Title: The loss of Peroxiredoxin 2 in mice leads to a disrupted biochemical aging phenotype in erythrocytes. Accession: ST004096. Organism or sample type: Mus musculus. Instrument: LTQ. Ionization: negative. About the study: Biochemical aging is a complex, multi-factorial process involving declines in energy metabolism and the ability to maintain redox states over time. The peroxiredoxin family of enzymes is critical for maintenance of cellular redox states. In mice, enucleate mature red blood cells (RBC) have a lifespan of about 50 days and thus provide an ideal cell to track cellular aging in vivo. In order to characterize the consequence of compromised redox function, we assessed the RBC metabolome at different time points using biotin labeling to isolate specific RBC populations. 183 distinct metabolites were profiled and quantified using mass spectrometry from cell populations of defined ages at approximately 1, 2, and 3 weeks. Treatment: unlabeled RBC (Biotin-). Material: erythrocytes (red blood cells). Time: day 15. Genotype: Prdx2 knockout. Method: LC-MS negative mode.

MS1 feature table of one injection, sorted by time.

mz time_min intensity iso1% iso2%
504.3 5.03 2.1e3 - -
263.2 5.03 1.8e3 - -
426.7 5.03 1.4e3 - -
503.5 5.03 1.1e3 - -
574.2 5.04 3.4e3 - -
248.3 5.04 1.9e3 - -
337.1 5.04 1.4e3 - -
406.7 5.04 1.4e3 - -
193.2 5.04 3.1e3 - -
252.3 5.04 2.2e3 - -
392.0 5.04 1.5e3 - -
260.2 5.04 1.2e3 - -
451.2 5.04 1.2e3 - -
576.2 5.04 1.1e3 - -
361.5 5.04 1.1e3 - -
417.0 5.05 2.3e3 - -
468.3 5.05 1.9e3 - -
492.8 5.05 1.3e3 - -
523.0 5.05 1.2e3 - -
469.2 5.05 1.1e3 - -
261.1 5.06 4.8e3 - -
212.2 5.06 4.7e3 - -
366.7 5.06 1.3e3 - -
597.3 5.06 1.1e3 - -
298.3 5.06 9.1e3 - -
358.6 5.06 6.3e3 - -
221.2 5.06 5.9e3 - -
408.4 5.06 4.6e3 - -
758.2 5.06 2.7e3 - -
344.3 5.06 2.5e3 - -
209.2 5.06 2.2e3 - -
530.5 5.06 1.7e3 54 -
216.2 5.06 1.6e3 - -
304.6 5.06 1.5e3 - -
685.4 5.06 1.4e3 65 -
420.4 5.06 1.1e3 - -
288.3 5.06 1.0e3 - -
144.4 5.07 1.1e4 - -
440.6 5.07 3.5e3 - -
428.5 5.07 3.4e3 - -
